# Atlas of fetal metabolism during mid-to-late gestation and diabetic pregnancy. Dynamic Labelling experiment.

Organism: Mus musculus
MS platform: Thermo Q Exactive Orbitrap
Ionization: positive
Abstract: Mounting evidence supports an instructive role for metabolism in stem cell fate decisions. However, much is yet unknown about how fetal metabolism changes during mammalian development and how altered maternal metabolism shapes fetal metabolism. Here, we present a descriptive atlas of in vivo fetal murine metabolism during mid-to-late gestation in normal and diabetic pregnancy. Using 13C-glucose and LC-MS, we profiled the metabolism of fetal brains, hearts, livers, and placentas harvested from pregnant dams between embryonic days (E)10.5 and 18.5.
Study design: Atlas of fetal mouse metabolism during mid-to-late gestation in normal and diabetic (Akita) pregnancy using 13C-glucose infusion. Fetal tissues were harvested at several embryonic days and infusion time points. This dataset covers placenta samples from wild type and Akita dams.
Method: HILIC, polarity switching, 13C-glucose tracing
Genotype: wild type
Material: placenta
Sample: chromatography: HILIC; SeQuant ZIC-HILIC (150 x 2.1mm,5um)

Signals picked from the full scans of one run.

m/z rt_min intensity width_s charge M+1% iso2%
165.1020 0.79 2.2e3 43 - - -
354.2091 0.84 3.6e3 43 - - -
652.7570 0.84 2.9e3 40 - - -
294.8725 0.90 1.7e4 60 - - -
376.8575 0.90 7.0e3 57 - - -
506.8004 0.90 4.7e3 53 - - -
566.8034 0.90 4.3e3 60 - - -
564.7587 0.90 4.0e3 36 - - -
188.9088 0.90 4.0e3 46 - - -
141.1384 0.90 3.4e3 46 - - -
280.1615 0.90 2.9e3 33 - - -
546.4861 0.90 2.7e3 63 - - -
756.7503 0.90 2.7e3 43 - - -
112.1295 0.90 2.3e3 63 - - -
610.7673 0.95 9.4e3 60 - - -
464.8330 0.95 3.8e3 37 - - -
398.8395 1.01 3.0e4 60 - - -
80.9483 1.01 2.8e4 53 - - -
226.9040 1.01 2.5e4 60 - - -
82.9453 1.01 1.2e4 50 - - -
186.9118 1.01 9.5e3 53 - - -
392.8232 1.01 7.0e3 40 - - -
440.8284 1.01 6.3e3 66 - - -
498.7869 1.01 3.6e3 46 - - -
602.7538 1.01 3.5e3 43 - - -
778.7300 1.01 3.0e3 43 - - -
262.1431 1.01 2.7e3 46 - - -
97.0764 1.01 2.5e3 40 - - -
134.0712 1.01 2.4e3 33 - - -
187.0962 1.01 2.1e3 43 - - -
528.3851 1.01 2.1e3 46 - - -
292.8754 1.07 5.3e4 60 - - -
438.8319 1.07 1.7e4 63 - - -
350.8338 1.07 1.1e4 46 - - -
284.8625 1.07 1.1e4 43 - - -
400.8364 1.07 9.8e3 60 - - -
228.9010 1.07 9.3e3 53 - - -
390.8264 1.07 8.1e3 46 - - -
456.7978 1.07 7.9e3 46 - - -
292.0347 1.07 7.2e3 50 - - -
672.7667 1.07 5.1e3 53 - - -
314.0166 1.07 4.3e3 46 - - -
546.7928 1.07 3.8e3 53 - - -
120.9403 1.07 3.4e3 43 - - -
138.0660 1.07 3.3e3 77 - - -
460.8395 1.07 2.7e3 20 - - -
270.8938 1.07 2.4e3 26 - - -
334.8647 1.12 1.2e4 57 - - -
496.7898 1.12 6.2e3 46 - - -
138.0548 1.12 3.1e3 46 - - -
245.1488 1.12 3.0e3 77 - - -
432.2789 1.12 2.9e3 46 - - -
112.0509 1.12 2.8e3 63 - - -
408.7921 1.12 2.7e3 33 - - -
419.9801 1.12 2.5e3 33 - - -
315.2519 1.12 2.1e3 33 - - -
126.0550 1.12 1.9e3 23 - - -
103.9559 1.12 1.8e3 16 - - -
332.8678 1.17 3.6e4 60 - - -
458.7946 1.17 5.8e3 43 - - -
269.9907 1.17 3.2e3 43 - - -
650.7856 1.17 2.9e3 66 - - -
185.1170 1.17 2.6e3 60 - - -
258.2421 1.17 2.4e3 27 - - -
482.4036 1.17 2.3e3 33 - - -
141.0657 1.17 2.1e3 27 - - -
476.3045 1.17 2.1e3 27 - - -
200.2004 1.17 2.0e3 13 - - -
286.8594 1.23 7.2e3 46 - - -
482.8214 1.23 4.8e3 60 - - -
562.7618 1.23 4.7e3 43 - - -
178.8986 1.23 4.0e3 36 - - -
244.8700 1.23 3.6e3 30 - - -
406.2213 1.23 2.7e3 50 - - -
352.8309 1.29 7.1e3 46 - - -
668.7252 1.29 3.5e3 40 - - -
171.1009 1.29 3.1e3 53 - - -
336.1794 1.29 3.0e3 53 - - -
110.1047 1.29 2.5e3 50 - - -
200.1836 1.29 2.0e3 23 - - -
930.6554 1.34 4.0e3 46 - - -
143.0393 1.34 2.6e3 40 - - -
90.0917 1.40 4.1e4 19 - - -
112.1084 1.40 3.9e4 32 - - -
112.1090 1.40 2.6e4 13 - - -
140.0703 1.40 2.5e3 20 - - -
654.8272 1.45 2.8e3 13 - - -
884.5409 1.56 6.6e4 13 - - -
212.0864 1.56 2.8e4 16 - - -
212.0811 1.56 8.3e3 19 - - -
212.1053 1.61 1.5e4 36 - - -
141.1119 1.81 7.8e4 21 - - -
171.1013 1.86 6.0e4 21 - - -
805.5523 1.96 5.6e4 9 - - -
314.1490 1.96 4.2e4 9 - - -
91.0546 1.96 3.6e4 22 - - -
193.1333 1.96 3.2e4 32 - - -
122.0965 2.00 5.1e4 9 - - -
365.2060 2.00 4.9e4 146 - - -
400.2430 2.00 2.9e4 146 - - -
116.0707 2.06 7.1e4 13 - - -
152.1068 2.06 6.8e4 15 - - -
160.1330 2.06 6.4e4 13 - - -
143.1065 2.06 5.4e4 10 - - -
205.0856 2.06 4.2e4 156 - - -
172.0965 2.06 3.7e4 19 - - -
185.1281 2.06 2.8e4 10 - - -
193.0945 2.11 6.7e4 32 - - -
380.8736 2.11 6.3e4 19 - - -
156.1017 2.11 5.5e4 13 - - -
213.0938 2.11 3.4e4 30 - - -
166.9747 2.11 3.1e4 42 - - -
215.0765 2.11 2.0e4 23 - - -
146.0598 2.16 5.0e4 10 - - -
115.0948 2.16 2.6e4 17 - - -
362.0222 2.16 1.3e4 17 - - -
292.8755 2.22 4.0e4 47 - - -
167.0701 2.22 3.2e4 17 - - -
332.8679 2.22 2.7e4 47 - - -
229.0444 2.22 2.0e4 13 - - -
398.8396 2.22 1.9e4 47 - - -
106.0653 2.22 1.8e4 13 - - -
187.1262 2.22 1.7e4 40 - - -
251.0261 2.22 1.5e4 13 - - -
233.0916 2.22 1.2e4 27 - - -
504.8034 2.22 8.5e3 40 - - -
400.8365 2.22 7.0e3 37 - - -
129.0910 2.22 5.9e3 20 - - -
130.0320 2.22 5.5e3 17 - - -
198.0523 2.28 6.1e4 13 - - -
222.0522 2.28 2.9e4 10 - - -
438.8318 2.28 1.0e4 47 - - -
334.8647 2.28 8.7e3 37 - - -
212.0221 2.28 7.0e3 17 - - -
208.0965 2.28 6.4e3 47 - - -
208.1540 2.33 4.5e4 33 - - -
112.1080 2.33 2.8e4 13 - - -
134.0810 2.33 2.0e4 20 - - -
112.0508 2.33 1.5e4 24 - - -
120.0557 2.33 1.5e4 13 - - -
294.8726 2.33 1.4e4 44 - - -
143.0813 2.33 9.4e3 23 - - -
173.1283 2.33 8.0e3 20 - - -
112.1186 2.33 7.0e3 17 - - -
127.0865 2.33 6.8e3 110 - - -
121.0396 2.33 5.1e3 30 - - -
136.0616 2.39 4.8e4 30 - - -
213.0842 2.39 7.8e3 20 - - -
240.0948 2.39 4.8e3 30 - - -
186.1849 2.39 4.5e3 84 - - -
146.9801 2.44 3.6e4 81 - - -
226.9040 2.44 2.1e4 44 - - -
80.9483 2.44 1.4e4 41 - - -
284.8625 2.44 1.0e4 34 - - -
121.9661 2.44 1.0e4 27 - - -
350.8339 2.44 9.2e3 34 - - -
390.8264 2.44 7.6e3 27 - - -
286.8595 2.44 7.3e3 20 - - -
149.0596 2.44 5.6e3 24 - - -
95.0858 2.50 8.0e4 13 - - -
124.0869 2.50 3.4e4 20 - - -
161.0918 2.50 1.9e4 30 - - -
183.0737 2.50 1.4e4 27 - - -
220.1320 2.50 1.4e4 44 - - -
81.0175 2.50 1.1e4 134 - - -
292.0348 2.50 9.6e3 44 - - -
246.1563 2.50 6.5e3 14 - - -
264.0811 2.50 6.3e3 47 - - -
103.9558 2.50 5.6e3 61 - - -
314.0167 2.50 5.6e3 37 - - -
392.8232 2.50 5.2e3 13 - - -
144.1381 2.50 4.6e3 51 - - -
130.0861 2.56 5.8e4 34 - - -
125.0708 2.56 3.3e4 27 - - -
221.1693 2.56 2.0e4 21 - - -
82.9453 2.56 5.9e3 34 - - -
89.0794 2.56 5.7e3 111 - - -
287.0606 2.56 5.7e3 17 - - -
127.0501 2.61 6.0e4 28 - - -
88.0219 2.61 5.2e4 14 - - -
302.3046 2.61 9.7e3 21 - - -
265.0787 2.61 9.5e3 21 - - -
279.1001 2.61 3.7e3 27 - - -
136.0389 2.67 2.9e4 24 - - -
119.0604 2.67 1.6e4 20 - - -
79.0416 2.67 1.3e4 14 - - -
80.0499 2.67 1.3e4 24 - - -
175.0474 2.67 1.2e4 20 - - -
420.3176 2.67 9.2e3 114 - - -
96.0447 2.67 8.7e3 34 - - -
154.0971 2.67 8.7e3 27 - - -
113.1185 2.67 7.7e3 61 - - -
87.0557 2.67 4.0e3 34 - - -
154.0496 2.73 3.7e4 27 - - -
206.0809 2.73 1.7e4 27 - - -
123.0402 2.73 1.3e4 17 - - -
97.0400 2.73 1.2e4 17 - - -
592.8004 2.73 4.3e3 30 - - -
87.0445 2.73 3.7e3 14 - - -
170.0921 2.78 2.3e4 31 - - -
124.0391 2.78 1.7e4 37 - - -
113.0961 2.78 6.1e3 84 - - -
112.1249 2.78 5.8e3 34 - - -
252.1084 2.78 4.2e3 17 - - -
147.0761 2.84 1.6e4 24 - - -
169.0591 2.84 9.9e3 41 - - -
318.2992 2.84 9.1e3 21 - - -
169.0606 2.84 7.6e3 54 - - -
208.1330 2.84 5.8e3 34 - - -
88.0397 2.84 4.7e3 54 - - -
168.0652 2.90 4.2e4 24 - - -
150.0547 2.90 2.9e4 24 - - -
85.0278 2.90 1.7e4 20 - - -
250.0926 2.90 1.7e4 20 - - -
246.1825 2.90 1.1e4 14 - - -
235.0119 2.90 7.7e3 37 - - -
254.1017 2.90 7.5e3 48 - - -
114.1278 2.90 7.4e3 51 - - -
247.1667 2.90 5.6e3 38 - - -
169.1332 2.90 5.1e3 83 - - -
90.0177 2.90 5.0e3 20 - - -
106.0866 2.95 1.8e4 24 - - -
182.0557 2.95 1.6e4 30 - - -
254.1166 2.95 1.5e4 30 - - -
187.0962 2.95 1.0e4 51 - - -
300.1797 2.95 1.0e4 27 - - -
213.0300 2.95 9.0e3 41 - - -
178.0529 2.95 6.8e3 34 - - -
200.0914 2.95 6.4e3 54 - - -
182.0480 2.95 5.9e3 34 - - -
280.1536 2.95 5.3e3 41 - - -
100.0396 2.95 4.1e3 20 - - -
184.9196 2.95 3.8e3 37 - - -
142.0860 3.01 7.9e4 30 1 8 -
266.1379 3.01 7.1e4 33 1 17 -
95.0607 3.01 4.7e4 100 - - -
90.0553 3.01 4.2e4 37 - - -
202.1070 3.01 4.1e4 27 1 12 -
248.1275 3.01 1.6e4 27 - - -
290.1952 3.01 1.3e4 30 - - -
174.0758 3.01 1.0e4 44 - - -
174.1486 3.01 8.9e3 24 - - -
423.9596 3.01 5.9e3 57 - - -
467.9858 3.01 5.7e3 30 - - -
156.0652 3.01 5.2e3 47 - - -
153.1020 3.01 4.8e3 40 - - -
156.9482 3.01 4.0e3 27 - - -
223.1687 3.01 3.2e3 33 - - -
244.1538 3.07 6.7e4 30 1 13 14
132.0654 3.07 4.2e4 47 - - -
173.0806 3.07 2.3e4 47 - - -
305.0847 3.07 1.6e4 30 - - -
171.0761 3.07 1.5e4 40 - - -
232.1418 3.07 1.2e4 33 - - -
255.1446 3.07 1.0e4 30 - - -
250.8911 3.07 9.6e3 37 - - -
273.0449 3.07 9.1e3 20 - - -
117.0547 3.07 8.0e3 27 - - -
99.0443 3.07 7.4e3 71 - - -
109.0320 3.07 7.2e3 17 - - -
258.9358 3.07 7.0e3 61 - - -
346.2212 3.07 6.8e3 44 - - -
256.0583 3.07 6.4e3 81 - - -
214.0639 3.07 6.4e3 37 - - -
205.1181 3.07 6.4e3 30 - - -
227.1019 3.07 5.8e3 47 - - -
264.1256 3.07 5.3e3 30 - - -
238.1067 3.07 5.2e3 30 - - -
128.1433 3.07 4.6e3 30 - - -
198.1848 3.07 4.5e3 30 - - -
286.1024 3.07 4.4e3 14 - - -
176.0291 3.07 4.3e3 30 - - -
129.0909 3.07 4.2e3 20 - - -
402.0145 3.07 4.1e3 34 - - -
227.1387 3.07 4.1e3 30 - - -
192.0863 3.12 2.0e4 40 - - -
126.0219 3.12 1.7e4 30 - - -
154.0608 3.12 1.7e4 23 - - -
162.9974 3.12 1.7e4 17 - - -
215.0478 3.12 1.5e4 37 - - -
188.0373 3.12 1.4e4 37 - - -
112.9798 3.12 1.4e4 120 - - -
310.1640 3.12 1.2e4 43 - - -
206.1173 3.12 1.0e4 23 - - -
288.1797 3.12 1.0e4 40 - - -
377.1441 3.12 8.5e3 23 - - -
233.1517 3.12 7.9e3 33 - - -
180.0876 3.12 7.8e3 30 - - -
204.0863 3.12 5.6e3 66 - - -
270.1326 3.12 5.5e3 30 - - -
334.1113 3.12 5.1e3 30 - - -
324.9072 3.12 5.0e3 37 - - -
298.1639 3.12 4.6e3 20 - - -
356.8544 3.12 4.5e3 17 - - -
176.0916 3.12 4.0e3 20 - - -
185.1170 3.12 3.6e3 27 - - -
89.0713 3.12 3.4e3 34 - - -
193.0017 3.12 3.3e3 50 - - -
146.9254 3.12 3.2e3 23 - - -
319.1642 3.18 3.4e4 33 1 19 -
120.0656 3.18 2.6e4 47 - - -
239.1019 3.18 1.9e4 23 - - -
113.0710 3.18 1.5e4 23 - - -
283.1028 3.18 1.4e4 30 - - -
326.3772 3.18 1.2e4 23 - - -
312.1292 3.18 1.0e4 27 - - -
245.0583 3.18 6.8e3 40 - - -
401.2462 3.18 5.2e3 71 - - -
462.1451 3.18 5.1e3 71 - - -
168.0322 3.23 6.7e3 20 - - -
153.1383 3.23 4.7e3 74 - - -
195.1376 3.23 4.5e3 53 - - -
225.1230 3.23 4.0e3 30 - - -
72.0449 3.23 4.0e3 47 - - -
235.0799 3.29 6.0e4 40 1 11 -
160.1329 3.29 5.9e4 33 1 10 -
113.0346 3.29 5.2e4 30 - - -
156.9982 3.29 3.6e4 16 - - -
631.8017 3.29 1.5e4 23 - - -
146.0809 3.29 1.3e4 47 - - -
211.9959 3.29 1.2e4 27 - - -
232.1660 3.29 1.2e4 23 - - -
234.0890 3.29 6.3e3 13 - - -
126.0549 3.29 5.2e3 54 - - -
232.0400 3.29 3.6e3 27 - - -
356.0057 3.34 1.3e4 40 - - -
421.9770 3.34 1.2e4 33 - - -
231.0835 3.34 9.7e3 27 - - -
120.0761 3.34 9.6e3 13 - - -
212.1083 3.34 9.1e3 54 - - -
214.1433 3.34 8.3e3 37 - - -
178.9800 3.34 7.9e3 13 - - -
98.9844 3.34 7.0e3 64 - - -
180.0321 3.34 6.6e3 20 - - -
461.9695 3.34 6.0e3 20 - - -
290.0851 3.34 5.6e3 20 - - -
325.0882 3.34 4.8e3 13 - - -
415.2102 3.34 4.8e3 37 - - -
283.1742 3.34 4.5e3 68 - - -
253.0926 3.34 4.5e3 20 - - -
150.0628 3.34 4.2e3 17 - - -
214.0685 3.34 4.1e3 27 - - -
141.1019 3.34 4.0e3 17 - - -
183.1378 3.34 3.6e3 44 - - -
274.1641 3.40 4.0e4 56 - - -
269.1001 3.40 1.2e4 27 - - -
372.0765 3.40 6.3e3 20 - - -
479.1903 3.40 6.0e3 23 - - -
224.0732 3.40 4.1e3 20 - - -
186.1122 3.40 3.9e3 44 - - -
114.0550 3.45 7.7e4 47 1 6 -
268.0883 3.45 4.7e3 20 - - -
143.0700 3.45 3.2e3 23 - - -
275.1093 3.51 1.3e4 33 - - -
257.1127 3.51 8.4e3 27 - - -
258.1078 3.51 7.7e3 27 - - -
361.1379 3.51 7.6e3 13 - - -
112.1249 3.51 5.6e3 27 - - -
230.1380 3.57 3.6e4 47 - - -
139.0499 3.57 3.5e4 27 - - -
124.0869 3.57 1.5e4 53 - - -
114.1188 3.57 1.3e4 140 - - -
252.0533 3.57 9.4e3 20 - - -
135.0027 3.57 8.9e3 20 - - -
278.1849 3.57 6.9e3 40 - - -
302.1588 3.57 5.6e3 40 - - -
370.2325 3.57 5.2e3 78 - - -
186.9118 3.57 4.8e3 20 - - -
126.0661 3.62 3.1e4 30 - - -
146.0267 3.62 1.3e4 20 - - -
294.8726 3.62 5.5e3 20 - - -
201.0520 3.62 5.0e3 30 - - -
260.1484 3.62 4.5e3 30 - - -
157.1221 3.62 4.3e3 20 - - -
350.8337 3.62 4.3e3 13 - - -
316.1871 3.62 3.4e3 36 - - -
319.1390 3.68 4.4e4 27 1 14 -
112.1175 3.68 1.8e4 114 - - -
164.0373 3.68 1.1e4 27 - - -
137.0587 3.68 8.0e3 13 - - -
330.0584 3.68 7.7e3 40 - - -
112.0994 3.68 6.2e3 101 - - -
139.0420 3.68 5.9e3 16 - - -
204.0433 3.74 4.6e4 30 - - -
179.0482 3.74 2.6e4 16 - - -
74.0606 3.74 2.5e4 16 - - -
162.0215 3.74 1.8e4 20 - - -
121.0283 3.74 1.1e4 20 - - -
110.0603 3.74 1.0e4 53 - - -
258.1691 3.74 6.0e3 20 - - -
275.1673 3.74 5.7e3 36 - - -
112.1081 3.79 3.8e4 124 - - -
206.1019 3.79 1.8e4 30 - - -
362.0845 3.79 1.7e4 20 - - -
166.0768 3.79 1.6e4 19 - - -
316.0135 3.79 1.4e4 50 - - -
112.0759 3.79 1.2e4 47 - - -
186.0756 3.79 1.1e4 23 - - -
226.0681 3.79 1.0e4 23 - - -
310.1388 3.79 1.0e4 40 - - -
